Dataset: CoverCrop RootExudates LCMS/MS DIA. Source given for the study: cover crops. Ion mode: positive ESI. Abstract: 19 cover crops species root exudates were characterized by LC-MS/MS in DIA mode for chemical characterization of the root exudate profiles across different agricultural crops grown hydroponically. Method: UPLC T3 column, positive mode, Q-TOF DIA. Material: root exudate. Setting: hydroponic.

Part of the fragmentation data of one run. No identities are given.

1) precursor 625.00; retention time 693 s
# mz	relative abundance (%)
534.3768	100.0
457.2923	94.8
457.3498	52.4
501.3763	43.6
525.3493	41.6
413.3235	29.7
535.3802	29.5
545.4025	27.7
455.2773	26.1
458.2962	23.9
525.8525	23.4
279.0940	22.8
201.0467	20.2
589.4276	14.0
458.3538	11.3
563.5034	10.9
502.3803	10.9
210.1498	9.6
100.0764	8.2
443.3338	7.8
546.4058	7.7
98.9620	7.7
369.2980	7.5
441.2634	6.9
414.3277	6.8
620.4109	6.5
526.3535	6.3
494.3838	6.3

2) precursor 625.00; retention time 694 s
# mz	relative abundance (%)
534.3767	100.0
457.2924	96.4
525.3497	36.7
457.3495	32.3
535.3796	29.5
501.3759	28.3
455.2770	27.2
458.2963	26.3
279.0938	20.9
413.3230	19.6
201.0465	19.4
525.8517	19.3
545.4020	16.7
563.5031	10.3
210.1487	9.9
589.4282	7.8
502.3797	7.7
443.3340	7.2
100.0761	7.2
98.9616	6.9
526.3530	6.8
458.3535	6.8
494.3836	6.6
456.2790	6.4
441.2626	6.4
620.4094	5.9
369.2969	5.9
623.3771	5.7

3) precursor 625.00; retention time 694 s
# mz	relative abundance (%)
457.2925	100.0
534.3764	79.4
525.3497	32.9
455.2767	29.3
458.2967	25.1
535.3804	24.6
457.3499	22.2
279.0940	20.0
501.3766	19.2
201.0466	18.5
525.8522	18.1
413.3239	12.9
545.4016	9.8
563.5049	9.6
443.3338	7.6
456.2812	7.6
210.1484	7.5
100.0762	7.4
98.9616	6.4
620.4117	6.1
369.2977	5.7
315.1587	5.6
623.3763	5.5
458.3539	5.5
301.0754	5.3
494.3844	5.2
526.3514	5.1
124.0870	5.0

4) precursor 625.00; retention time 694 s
# mz	relative abundance (%)
457.2924	100.0
534.3768	55.3
525.3497	29.6
455.2766	28.8
458.2954	26.0
279.0938	19.7
201.0466	18.6
535.3795	16.1
457.3494	15.7
525.8519	15.6
501.3764	11.7
413.3232	11.1
563.5042	9.8
456.2803	8.1
443.3329	7.4
545.4017	7.1
98.9619	7.0
315.1581	6.3
623.3762	6.2
100.0759	6.0
210.1488	6.0
369.2972	5.7
620.4114	5.6
301.0753	5.6
526.3529	5.2
124.0873	5.1
459.2981	4.9
487.3604	4.8

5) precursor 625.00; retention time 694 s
# mz	relative abundance (%)
457.2921	100.0
534.3765	30.3
455.2774	29.4
458.2959	27.1
525.3494	27.1
279.0937	20.4
201.0467	19.4
525.8512	14.9
457.3490	12.6
413.3235	10.1
563.5035	9.3
501.3755	8.7
535.3798	8.2
100.0761	7.5
456.2796	6.9
443.3340	6.9
98.9614	6.8
315.1572	6.2
509.3427	6.0
369.2990	5.6
545.4029	5.6
301.0760	5.5
620.4100	5.4
124.0868	5.1
487.3602	4.9
459.2986	4.7
526.3510	4.7
399.3069	4.5

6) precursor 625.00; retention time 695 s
# mz	relative abundance (%)
457.2924	100.0
455.2764	28.3
458.2956	26.5
525.3496	23.3
279.0934	20.1
201.0466	20.0
525.8524	14.2
534.3765	12.6
457.3492	12.0
413.3238	9.4
563.5037	8.4
501.3761	7.4
100.0760	7.3
509.3434	7.3
443.3338	6.9
98.9619	6.9
456.2791	6.8
620.4098	6.0
301.0750	6.0
315.1573	5.9
124.0871	5.6
566.6226	5.4
369.2965	5.0
459.2983	4.6
526.3501	4.5
609.3622	4.4
535.3795	4.2
487.3602	4.2

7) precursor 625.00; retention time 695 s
# mz	relative abundance (%)
457.2924	100.0
455.2768	27.9
458.2959	27.6
525.3496	23.9
279.0941	20.8
201.0469	19.2
525.8510	11.2
457.3486	11.2
509.3443	9.8
563.5031	9.7
413.3237	9.0
315.1572	7.8
501.3763	7.3
100.0762	7.2
456.2805	7.2
98.9620	6.9
566.6232	6.7
443.3335	6.5
369.2981	6.1
620.4114	6.0
301.0757	5.6
459.2997	5.3
534.3755	5.2
487.3598	5.1
124.0867	5.1
609.3622	4.6
399.3070	4.4
545.4026	4.3

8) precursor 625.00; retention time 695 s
# mz	relative abundance (%)
457.2926	100.0
458.2966	27.4
455.2769	24.7
525.3493	20.7
201.0468	18.9
279.0940	18.1
525.8538	10.4
509.3450	9.8
457.3493	9.8
563.5034	9.6
413.3240	8.2
566.6240	7.6
315.1565	7.6
456.2814	7.4
501.3765	7.0
98.9620	6.8
443.3348	6.6
100.0761	6.4
301.0756	5.7
124.0873	5.6
612.5559	5.5
620.4108	5.1
459.2971	4.9
369.2974	4.8
282.2225	4.5
399.3099	4.5
526.3518	4.1
487.3600	4.1

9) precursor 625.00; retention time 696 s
# mz	relative abundance (%)
457.2925	100.0
458.2963	27.7
455.2773	23.6
279.0938	16.2
201.0469	15.6
525.3499	15.3
315.1579	9.3
457.3507	8.6
563.5038	8.6
413.3234	7.3
282.2225	7.3
525.8504	7.3
509.3443	7.2
443.3329	6.3
301.0758	6.3
100.0762	6.1
566.6240	6.1
98.9620	5.8
456.2806	5.6
612.5563	5.2
620.4107	5.0
501.3765	5.0
459.3012	4.3
487.3595	4.2
124.0870	4.1
369.2974	4.1
548.3940	4.0
545.4023	3.7

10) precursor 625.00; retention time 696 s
# mz	relative abundance (%)
457.2921	100.0
458.2957	25.8
455.2771	19.9
279.0941	14.8
201.0468	13.8
315.1581	10.4
282.2217	10.3
525.3499	9.1
457.3493	6.8
563.5029	6.6
413.3242	6.5
443.3348	5.7
301.0759	5.7
456.2816	5.6
98.9614	5.4
509.3461	5.3
566.6230	5.1
100.0760	4.9
548.3931	4.8
525.8504	4.7
459.2993	4.6
501.3756	4.5
623.3770	4.2
487.3591	4.1
620.4111	3.9
134.0967	3.9
441.2610	3.7
124.0870	3.6

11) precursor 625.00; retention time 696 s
# mz	relative abundance (%)
457.2917	100.0
458.2953	26.0
455.2772	18.5
282.2222	17.0
201.0469	13.3
279.0939	12.2
315.1572	12.1
623.3762	7.3
525.3502	6.7
563.5021	6.2
548.3918	6.0
134.0965	5.9
413.3230	5.6
443.3323	5.1
457.3494	5.1
459.2996	5.0
301.0750	4.9
456.2805	4.9
495.3292	4.3
98.9615	4.2
100.0761	4.1
441.2609	3.9
501.3749	3.9
124.0875	3.7
283.2253	3.4
566.6226	3.3
509.3438	3.3
479.2626	3.2

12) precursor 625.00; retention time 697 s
# mz	relative abundance (%)
457.2917	100.0
458.2952	26.4
282.2216	26.0
455.2761	21.0
315.1576	13.6
201.0465	11.8
279.0938	11.4
623.3755	10.7
134.0965	8.4
283.2251	5.7
548.3917	5.7
563.5031	5.5
443.3314	5.5
456.2799	5.5
495.3305	5.3
457.3495	5.0
525.3481	4.9
301.0753	4.8
459.2971	4.6
413.3213	4.4
98.9620	4.4
313.1667	4.2
441.2599	4.1
100.0759	3.9
367.3351	3.6
545.2730	3.6
385.3459	3.5
479.2625	3.4

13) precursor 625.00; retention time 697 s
# mz	relative abundance (%)
457.2918	100.0
282.2218	31.9
458.2953	26.4
455.2768	26.0
315.1568	13.8
623.3755	12.3
279.0934	12.3
201.0467	10.5
134.0966	9.9
456.2796	7.1
283.2249	6.6
495.3308	6.5
563.5031	5.8
301.0753	5.8
443.3316	5.5
313.1662	5.1
367.3357	5.1
385.3463	5.0
457.3494	4.5
413.3223	4.4
517.3214	4.4
98.9618	4.4
459.2978	4.3
100.0758	4.3
545.2733	4.1
441.2621	4.1
525.3496	3.8
501.3723	3.6

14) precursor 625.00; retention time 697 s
# mz	relative abundance (%)
457.2922	100.0
282.2219	34.3
455.2766	33.5
458.2955	26.4
315.1578	16.6
201.0470	13.8
279.0942	12.7
134.0971	9.7
517.3273	9.7
623.3761	9.7
456.2801	8.9
283.2251	7.1
563.5040	7.0
385.3465	6.9
443.3323	6.9
495.3333	6.8
367.3352	6.7
301.0755	6.0
413.3237	5.7
545.2750	5.7
457.3506	5.7
100.0764	5.4
98.9618	5.3
313.1672	5.2
459.2988	5.0
487.3590	4.1
501.3747	4.0
441.2603	3.9

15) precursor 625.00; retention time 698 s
# mz	relative abundance (%)
457.2922	100.0
455.2769	42.2
282.2219	30.2
458.2958	27.3
517.3290	19.7
315.1575	16.5
279.0934	16.1
201.0467	15.0
456.2801	10.6
134.0965	9.1
495.3393	8.9
301.0758	8.2
443.3322	8.2
563.5031	7.8
367.3354	6.5
623.3787	6.3
283.2256	6.3
545.2740	6.3
457.3507	6.1
518.3334	6.1
413.3236	5.8
385.3462	5.6
100.0762	5.5
313.1665	5.1
98.9615	5.0
459.3000	4.9
525.3488	4.8
501.3745	4.7

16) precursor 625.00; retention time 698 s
# mz	relative abundance (%)
457.2918	100.0
455.2764	48.8
517.3287	32.9
458.2955	25.2
282.2216	18.9
315.1573	18.9
279.0934	17.6
201.0465	17.1
495.3427	13.6
456.2794	13.0
518.3325	10.6
443.3333	8.9
563.5021	8.3
301.0757	8.3
457.3494	8.1
100.0761	6.9
134.0965	6.6
98.9618	6.4
413.3236	6.3
441.2619	6.2
620.4114	6.0
525.3480	5.8
385.3468	5.7
545.2752	5.5
459.3004	5.4
501.3772	5.3
540.5347	5.0
367.3354	5.0

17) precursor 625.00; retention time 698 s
# mz	relative abundance (%)
457.2924	100.0
455.2769	49.3
517.3295	44.5
458.2961	25.5
279.0941	22.3
495.3441	19.6
201.0461	19.6
315.1571	17.7
518.3326	13.7
456.2803	12.6
563.5028	11.3
282.2218	10.5
301.0754	9.0
443.3337	8.7
457.3499	8.6
620.4100	7.9
98.9617	7.7
441.2636	7.7
413.3220	7.2
100.0760	6.8
496.3483	6.4
228.2326	6.1
487.3577	5.9
525.3475	5.6
124.0873	5.4
501.3752	4.9
509.3439	4.7
479.2647	4.7

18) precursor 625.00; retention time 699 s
# mz	relative abundance (%)
457.2922	100.0
455.2772	49.8
517.3299	48.6
458.2961	26.2
279.0934	24.7
201.0470	23.3
495.3443	22.4
315.1566	17.5
518.3331	15.4
563.5016	14.0
456.2807	14.0
457.3502	9.9
100.0759	9.4
443.3347	9.3
620.4096	9.0
301.0752	8.6
413.3232	8.5
98.9617	8.4
509.3457	8.2
124.0875	7.3
228.2327	7.1
496.3488	6.8
525.3505	6.5
441.2609	6.2
501.3742	6.0
282.2220	6.0
490.3876	5.4
399.3073	5.3

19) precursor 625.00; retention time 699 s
# mz	relative abundance (%)
457.2924	100.0
455.2768	47.4
517.3301	42.9
279.0943	27.9
458.2954	26.8
201.0467	25.4
495.3443	23.7
315.1573	18.7
518.3331	15.4
563.5012	15.2
456.2812	11.9
457.3481	10.9
509.3447	10.8
620.4106	10.1
443.3342	10.0
100.0762	9.7
301.0757	8.5
98.9619	8.3
413.3236	8.0
490.3863	7.1
525.3475	6.9
124.0872	6.9
290.1907	6.8
496.3455	6.8
441.2616	6.6
487.3586	6.4
501.3775	6.4
621.4026	6.2

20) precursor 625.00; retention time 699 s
# mz	relative abundance (%)
457.2925	100.0
455.2765	43.8
517.3299	32.4
279.0939	27.9
201.0463	27.5
458.2960	26.8
315.1576	17.6
495.3447	17.2
563.5005	15.1
509.3449	13.1
456.2811	10.6
457.3493	10.4
443.3352	9.8
100.0758	9.7
518.3344	9.5
620.4108	8.9
290.1915	8.9
301.0764	8.7
490.3864	8.3
413.3220	8.2
98.9614	7.9
124.0873	7.7
598.3960	7.4
487.3591	6.7
441.2629	6.5
496.3474	6.4
501.3752	6.3
621.4025	6.1

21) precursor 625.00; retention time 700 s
# mz	relative abundance (%)
457.2920	100.0
455.2767	42.0
279.0933	26.2
458.2952	25.3
201.0467	24.9
517.3317	18.1
315.1573	16.8
563.5009	12.3
509.3442	11.3
495.3441	11.0
456.2795	10.6
620.4101	10.4
457.3483	9.6
443.3342	9.4
100.0759	9.0
490.3867	8.7
301.0749	8.7
290.1906	8.7
98.9622	8.4
598.3947	7.6
124.0869	7.1
413.3221	6.9
564.6091	6.9
621.4079	6.4
487.3587	6.4
620.9119	6.0
623.3765	6.0
518.3326	6.0

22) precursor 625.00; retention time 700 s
# mz	relative abundance (%)
457.2918	100.0
455.2767	45.8
458.2964	27.2
201.0468	24.8
279.0937	24.7
315.1563	16.6
563.5018	12.9
456.2803	12.5
290.1904	10.6
443.3344	10.3
517.3324	10.2
457.3492	9.6
509.3443	9.4
100.0761	9.3
623.3759	9.2
490.3864	8.9
413.3224	8.6
620.4075	8.5
598.3965	8.0
98.9617	8.0
564.6086	7.8
124.0870	7.6
301.0750	7.5
487.3579	6.9
620.9122	6.3
501.3753	6.1
520.3599	5.9
399.3079	5.6

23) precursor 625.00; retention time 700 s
# mz	relative abundance (%)
457.2918	100.0
455.2764	46.5
458.2955	26.5
279.0940	25.9
201.0466	24.6
315.1567	17.3
456.2793	12.5
563.5018	11.3
623.3773	10.9
457.3499	10.1
290.1907	9.7
443.3336	9.2
620.4095	9.2
598.3962	9.1
100.0757	8.9
413.3240	7.6
301.0757	7.4
98.9617	7.2
520.3620	7.0
564.6062	7.0
124.0871	6.6
490.3859	6.4
621.4084	6.3
501.3763	5.5
487.3622	5.5
509.3427	5.4
620.9111	5.3
459.3010	4.9

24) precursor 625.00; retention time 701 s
# mz	relative abundance (%)
457.2919	100.0
455.2767	50.7
279.0936	26.8
458.2958	26.4
201.0467	25.7
315.1566	16.8
456.2798	13.5
563.5026	12.2
623.3769	10.1
620.4121	9.8
457.3494	9.3
598.3969	9.3
520.3599	9.3
100.0760	9.0
290.1909	8.6
443.3333	8.5
98.9614	8.1
413.3218	7.9
124.0876	7.8
301.0751	7.0
621.3987	6.7
490.3855	6.1
487.3570	6.0
564.6072	6.0
501.3754	5.9
296.2379	5.5
399.3090	5.5
551.5043	5.4

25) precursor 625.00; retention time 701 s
# mz	relative abundance (%)
457.2926	100.0
455.2766	54.5
279.0938	29.3
201.0468	28.2
458.2962	25.9
315.1574	18.3
456.2802	14.6
563.5040	13.7
520.3598	13.0
620.4113	10.3
443.3333	9.9
457.3496	9.8
598.3964	9.6
623.3767	9.6
100.0757	8.9
301.0757	8.0
98.9616	7.9
124.0875	7.9
413.3234	7.9
290.1909	7.3
487.3592	6.6
598.8982	6.5
564.6087	6.2
551.5029	6.0
501.3751	5.8
296.2370	5.6
399.3087	5.5
280.0984	5.4

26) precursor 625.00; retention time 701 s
# mz	relative abundance (%)
457.2917	100.0
455.2763	61.2
279.0937	30.7
201.0465	28.1
458.2960	27.3
315.1568	19.9
520.3612	16.4
456.2796	15.9
563.5021	15.0
548.3924	12.5
598.3964	12.1
100.0768	11.8
620.4083	11.5
623.3762	11.0
443.3332	10.4
457.3486	10.4
98.9620	10.3
301.0754	9.5
413.3230	9.3
487.3604	9.2
124.0871	9.1
598.8971	7.0
551.5045	6.7
620.9122	6.7
296.2390	6.6
501.3758	6.6
290.1909	6.1
577.5186	6.0

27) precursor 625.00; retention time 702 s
# mz	relative abundance (%)
457.2924	100.0
455.2773	59.6
279.0936	37.0
201.0467	36.7
548.3931	34.5
458.2955	26.7
509.3445	24.5
315.1570	21.0
520.3607	19.2
563.5035	16.6
456.2805	16.3
100.0757	13.9
598.3947	13.5
443.3338	12.8
98.9616	11.3
457.3487	11.2
620.4102	10.9
413.3243	10.5
549.3949	10.1
301.0756	10.0
425.2997	9.3
124.0868	9.2
510.3445	9.2
487.3587	8.9
623.3793	8.5
598.8982	8.4
576.3868	7.9
399.3075	7.7

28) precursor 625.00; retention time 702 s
# mz	relative abundance (%)
457.2927	100.0
455.2771	46.8
548.3924	46.7
279.0943	38.8
509.3454	38.8
201.0469	37.8
458.2965	25.1
315.1572	21.4
563.5031	17.1
425.3009	16.2
520.3619	15.2
549.3957	14.1
457.3490	13.6
443.3333	13.1
598.3960	13.0
456.2809	12.4
100.0761	12.4
98.9618	12.1
510.3474	11.3
124.0861	10.2
301.0759	10.0
413.3242	9.8
620.4098	9.4
487.3597	9.3
501.3767	8.6
598.8976	8.4
623.3803	7.8
576.3834	7.5

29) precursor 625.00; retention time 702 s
# mz	relative abundance (%)
457.2927	100.0
548.3925	52.3
509.3450	46.9
455.2771	33.9
279.0941	32.3
201.0470	30.8
458.2964	27.0
425.3014	21.1
315.1573	19.7
549.3942	16.2
563.5038	14.8
510.3475	14.3
598.3964	12.2
100.0761	12.0
443.3336	11.6
457.3493	10.9
456.2820	9.9
124.0870	9.5
520.3617	9.5
98.9618	8.9
301.0759	8.6
487.3613	8.6
534.3776	8.6
413.3227	8.4
620.4119	7.6
531.3282	7.6
576.3826	7.6
598.9000	7.2

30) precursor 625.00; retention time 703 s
# mz	relative abundance (%)
457.2926	100.0
548.3924	54.3
509.3452	44.3
279.0936	31.1
201.0466	28.8
455.2775	26.9
458.2964	26.5
425.3018	26.3
315.1578	19.6
549.3956	17.7
563.5031	13.6
510.3472	12.8
534.3765	11.8
598.3967	10.7
100.0757	10.5
301.0760	10.0
457.3495	10.0
443.3331	9.7
576.3855	9.3
98.9617	9.0
124.0869	8.8
413.3232	8.5
620.4113	7.8
501.3741	7.7
487.3590	7.5
520.3625	6.7
531.3268	6.7
456.2807	6.7

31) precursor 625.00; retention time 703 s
# mz	relative abundance (%)
457.2925	100.0
548.3922	46.6
509.3448	35.8
279.0938	31.6
458.2962	26.7
201.0468	26.3
425.3023	23.3
455.2772	23.2
315.1566	20.2
534.3757	15.6
549.3952	15.4
563.5038	13.7
510.3473	11.1
457.3489	9.7
100.0760	9.6
443.3325	9.2
598.3977	8.9
301.0757	8.7
576.3848	8.5
98.9621	8.4
124.0867	8.2
413.3234	7.0
501.3752	6.6
456.2818	6.4
344.3316	6.4
620.4112	6.3
426.3065	6.0
554.3694	6.0

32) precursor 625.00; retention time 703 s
# mz	relative abundance (%)
457.2926	100.0
548.3918	33.8
279.0933	30.2
458.2960	28.9
201.0469	28.8
509.3450	23.5
455.2768	22.1
315.1573	21.0
534.3758	19.6
425.3009	18.2
563.5023	11.9
576.3839	10.5
549.3953	10.4
100.0764	10.3
301.0755	9.9
457.3493	9.1
443.3338	9.1
598.3967	8.3
98.9616	8.1
510.3455	7.7
124.0869	7.6
487.3571	7.5
501.3705	6.8
554.3687	6.8
413.3221	6.7
320.2948	6.6
280.0988	6.4
535.3761	6.1

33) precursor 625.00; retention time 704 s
# mz	relative abundance (%)
457.2929	100.0
279.0942	28.7
201.0469	28.2
458.2968	25.6
455.2779	23.8
534.3780	22.8
315.1574	21.6
548.3918	21.0
425.3026	13.6
563.5038	13.3
509.3453	12.8
100.0763	11.0
576.3860	9.8
301.0756	9.5
320.2958	9.2
98.9619	9.2
598.3971	9.0
457.3496	8.6
443.3350	8.3
124.0874	7.9
487.3595	7.4
413.3234	6.9
501.3730	6.9
535.3792	6.9
554.3700	6.8
549.3967	6.4
576.8870	5.9
399.3068	5.8

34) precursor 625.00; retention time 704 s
# mz	relative abundance (%)
457.2922	100.0
201.0468	29.6
279.0937	29.2
455.2770	26.8
458.2959	25.1
534.3771	24.9
315.1569	22.6
563.5037	14.9
576.3843	13.1
554.3708	12.6
548.3909	12.6
320.2946	12.3
100.0760	10.8
443.3324	10.5
598.3953	9.7
457.3492	9.3
98.9619	9.2
301.0759	8.7
124.0871	8.6
425.2993	8.6
413.3224	7.9
460.3764	7.9
535.3792	7.9
487.3607	7.8
456.2790	7.6
399.3064	7.0
501.3728	7.0
551.5040	6.4

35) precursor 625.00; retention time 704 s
# mz	relative abundance (%)
457.2924	100.0
201.0473	36.2
279.0942	35.4
455.2775	34.0
458.2964	29.2
315.1578	26.0
534.3767	25.7
554.3709	16.8
576.3852	16.6
563.5038	16.0
443.3335	12.4
100.0761	12.3
98.9617	11.7
320.2951	11.6
457.3495	11.4
124.0868	10.9
598.3974	10.6
301.0756	9.8
413.3237	9.4
535.3794	9.3
456.2810	9.2
554.8730	9.0
399.3079	8.6
487.3591	8.1
551.5034	8.0
460.3759	7.8
577.5189	7.8
597.3962	7.6

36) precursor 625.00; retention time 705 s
# mz	relative abundance (%)
457.2921	100.0
201.0467	43.5
455.2761	41.4
279.0935	39.9
315.1569	26.6
458.2953	26.2
534.3756	20.7
554.3699	19.8
563.5023	18.0
576.3832	17.6
100.0762	13.6
457.3504	13.3
598.3954	12.1
443.3326	11.9
554.8721	11.4
320.2954	11.4
597.3976	11.2
456.2807	11.0
301.0753	11.0
98.9610	10.5
124.0871	10.2
413.3231	9.6
487.3575	9.5
576.8845	8.8
501.3760	8.0
399.3095	7.7
577.5174	7.6
282.2219	7.5

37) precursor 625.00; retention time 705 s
# mz	relative abundance (%)
457.2918	100.0
455.2767	48.0
279.0938	45.6
201.0469	43.1
315.1569	30.4
554.3694	29.8
458.2961	25.2
563.5026	20.0
576.3852	19.8
554.8734	17.2
534.3765	16.8
100.0759	16.3
443.3334	14.6
457.3486	14.3
98.9616	14.1
124.0870	14.0
301.0761	12.8
597.3948	12.8
598.3985	12.6
456.2811	12.3
487.3593	11.4
399.3082	10.6
413.3252	10.6
576.8857	10.5
577.5172	10.3
501.3768	9.5
441.2618	8.8
280.0971	8.8

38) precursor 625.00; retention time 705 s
# mz	relative abundance (%)
457.2923	100.0
201.0468	47.1
279.0937	46.2
455.2773	46.1
554.3696	32.4
315.1569	29.0
458.2956	25.5
563.5035	22.0
576.3840	20.8
554.8723	18.4
284.2957	18.2
100.0761	16.8
457.3493	15.4
443.3329	15.1
124.0875	14.6
301.0766	14.1
98.9622	14.0
597.3958	13.2
534.3763	13.0
598.3965	11.9
413.3239	11.8
576.8849	10.9
456.2798	10.7
487.3590	10.6
399.3091	10.2
577.5194	10.1
501.3764	9.5
441.2618	9.4

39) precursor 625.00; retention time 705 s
# mz	relative abundance (%)
457.2925	100.0
279.0941	54.8
201.0467	51.7
554.3708	43.5
284.2952	43.3
455.2770	42.8
458.2967	25.3
315.1577	25.2
576.3840	24.5
554.8718	23.9
563.5035	21.3
100.0757	16.6
457.3491	16.0
301.0768	15.9
124.0878	14.8
443.3329	14.7
98.9613	13.5
576.8851	12.1
413.3243	11.4
399.3077	11.3
456.2812	11.0
577.5208	10.8
487.3579	10.7
534.3774	10.0
296.2385	9.7
280.0970	9.3
621.3976	9.3
598.3986	9.3

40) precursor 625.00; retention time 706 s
# mz	relative abundance (%)
457.2925	100.0
284.2953	95.5
279.0948	52.1
201.0472	48.9
554.3717	47.3
455.2777	41.1
458.2960	28.3
554.8735	28.0
315.1573	24.3
576.3846	21.4
563.5037	20.7
285.2987	19.0
100.0764	16.7
443.3336	15.3
457.3497	14.8
124.0876	14.4
301.0765	13.8
98.9621	13.2
576.8851	12.4
487.3599	12.3
413.3232	11.2
399.3084	11.0
555.3720	10.5
280.0979	10.3
296.2381	9.8
456.2805	9.7
577.5191	9.4
501.3760	9.4

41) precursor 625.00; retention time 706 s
# mz	relative abundance (%)
284.2952	100.0
457.2928	62.6
279.0944	32.5
554.3704	32.5
201.0470	30.6
455.2776	26.0
285.2989	19.9
554.8728	18.8
458.2954	16.0
563.5031	13.7
315.1562	13.7
576.3834	11.9
100.0760	9.6
457.3499	9.3
443.3337	8.7
301.0762	8.3
98.9623	7.3
124.0875	7.1
576.8867	7.1
555.3737	7.1
487.3590	6.3
456.2792	6.2
577.5191	6.1
278.1003	5.9
413.3225	5.8
551.5038	5.7
501.3771	5.2
280.0971	5.1

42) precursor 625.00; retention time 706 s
# mz	relative abundance (%)
284.2952	100.0
457.2922	39.3
554.3707	25.1
279.0942	23.7
201.0465	21.7
285.2988	20.4
455.2770	18.2
554.8720	15.4
315.1578	10.9
458.2968	10.2
563.5035	8.5
576.3834	7.7
100.0759	6.8
457.3476	6.3
301.0759	6.2
443.3340	6.0
555.3721	5.3
124.0874	5.2
98.9616	5.0
456.2792	4.7
576.8857	4.6
551.5040	4.3
280.0981	4.3
487.3594	4.2
504.4024	4.2
278.1008	4.1
577.5191	4.0
413.3220	4.0

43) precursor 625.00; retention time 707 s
# mz	relative abundance (%)
284.2951	100.0
457.2926	33.9
554.3708	25.4
201.0470	18.9
279.0937	18.7
285.2981	18.7
455.2771	18.0
554.8722	14.3
315.1574	8.8
458.2961	8.7
563.5035	7.7
576.3845	7.2
100.0759	6.3
301.0760	5.5
555.3717	5.2
443.3337	5.1
124.0874	4.7
98.9622	4.7
504.4018	4.5
457.3481	4.3
456.2817	4.2
487.3608	4.1
577.5184	3.7
520.3619	3.7
280.0975	3.7
551.5029	3.6
399.3084	3.5
413.3230	3.5

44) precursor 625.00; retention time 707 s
# mz	relative abundance (%)
284.2950	100.0
457.2920	35.4
554.3703	31.9
455.2768	22.5
285.2988	19.3
554.8718	18.2
279.0938	18.1
201.0464	16.9
563.5042	9.4
315.1571	9.2
458.2950	9.1
520.3621	9.0
576.3844	7.5
100.0763	7.1
456.2810	6.1
555.3728	5.8
443.3340	5.4
457.3499	5.3
301.0760	5.3
504.4012	5.3
487.3604	4.8
124.0866	4.8
413.3242	4.5
98.9615	4.4
577.5173	4.3
399.3080	4.2
576.8844	3.8
501.3775	3.7

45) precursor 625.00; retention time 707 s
# mz	relative abundance (%)
284.2952	100.0
554.3704	46.2
457.2921	41.4
455.2768	32.4
554.8727	27.2
201.0467	24.4
279.0941	24.2
285.2987	19.2
520.3616	17.6
315.1570	11.6
563.5035	10.3
458.2956	10.2
555.3722	9.6
576.3857	9.5
456.2805	8.2
100.0764	7.7
443.3335	7.6
124.0875	7.2
457.3492	7.1
98.9622	6.7
301.0758	6.7
504.4016	6.2
521.3627	6.0
487.3607	5.8
413.3235	5.7
399.3101	5.3
515.3918	5.2
577.5195	5.0

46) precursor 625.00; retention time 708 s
# mz	relative abundance (%)
284.2952	100.0
554.3708	84.3
457.2919	60.2
455.2771	54.4
554.8721	48.7
279.0939	39.1
201.0464	36.6
520.3612	35.1
285.2987	18.3
563.5038	17.9
555.3748	17.0
315.1567	16.2
458.2959	14.9
100.0761	14.0
456.2801	13.8
576.3842	13.7
562.4083	12.8
443.3342	12.5
98.9617	11.3
457.3493	10.7
124.0874	10.5
521.3633	10.5
413.3242	9.9
301.0760	9.6
515.3906	9.2
504.4018	9.1
577.5195	8.9
487.3606	8.8

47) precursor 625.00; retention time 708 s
# mz	relative abundance (%)
554.3706	100.0
457.2920	63.8
455.2770	61.8
554.8726	60.9
284.2951	57.7
279.0942	44.6
201.0471	42.4
520.3610	35.6
555.3732	21.3
563.5042	19.7
562.4064	19.6
315.1577	18.0
100.0761	17.3
228.2322	16.4
456.2805	16.2
458.2954	15.8
548.3926	15.8
576.3870	14.5
457.3494	13.3
98.9617	13.1
523.3612	12.8
443.3338	12.8
124.0871	11.8
285.2990	11.2
301.0755	11.0
399.3090	10.8
487.3596	10.8
515.3916	10.4

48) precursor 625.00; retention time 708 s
# mz	relative abundance (%)
554.3713	100.0
457.2918	63.1
554.8727	60.2
455.2776	56.2
228.2327	45.8
279.0939	43.7
201.0470	42.7
548.3929	29.6
284.2954	28.7
520.3607	26.9
310.3108	22.6
562.4076	21.3
563.5033	18.8
555.3737	17.7
523.3608	16.2
100.0764	15.3
458.2945	14.6
456.2810	14.3
443.3338	13.8
315.1578	13.8
576.3846	13.5
301.0757	12.5
577.5170	12.1
124.0867	12.1
457.3488	11.9
98.9623	11.8
399.3105	10.9
413.3237	10.4

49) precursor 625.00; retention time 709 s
# mz	relative abundance (%)
554.3705	100.0
228.2329	98.2
554.8724	58.1
310.3108	57.4
457.2920	56.7
455.2771	46.0
548.3928	44.3
279.0939	41.0
201.0469	40.7
555.3748	21.6
563.5040	19.3
523.3614	19.2
562.4080	17.3
100.0767	16.2
573.4745	16.1
520.3615	15.1
229.2359	14.7
549.3951	14.3
458.2963	14.2
456.2799	13.4
315.1577	12.9
457.3486	12.1
443.3339	12.1
301.0749	11.9
284.2950	11.8
124.0874	11.3
576.3842	11.1
577.5203	11.1

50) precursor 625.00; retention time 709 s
# mz	relative abundance (%)
228.2329	100.0
310.3108	56.5
554.3708	56.0
554.8724	32.2
548.3926	32.0
457.2924	31.9
279.0937	23.7
455.2773	23.6
201.0468	22.9
229.2360	16.0
311.3142	12.4
555.3734	12.1
573.4711	11.5
549.3957	10.0
523.3598	9.6
411.3085	9.4
563.5033	9.1
458.2961	8.2
100.0761	8.2
315.1577	7.7
455.3340	7.6
443.3342	7.3
562.4060	7.2
301.0761	7.1
283.2637	7.0
124.0874	6.4
577.5202	6.0
457.3488	6.0

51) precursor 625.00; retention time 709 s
# mz	relative abundance (%)
228.2325	100.0
310.3111	55.9
554.3702	38.6
548.3920	26.7
554.8724	24.2
457.2925	22.6
279.0941	16.5
229.2355	14.9
455.2766	13.5
201.0463	13.3
311.3145	12.2
411.3078	10.9
455.3329	10.9
573.4724	8.9
549.3954	8.7
555.3721	7.8
563.5059	7.0
283.2636	6.8
458.2968	5.9
100.0758	5.8
499.3606	5.7
315.1573	5.6
523.3605	4.9
124.0873	4.8
301.0755	4.6
443.3346	4.5
457.3485	4.5
587.4138	4.0
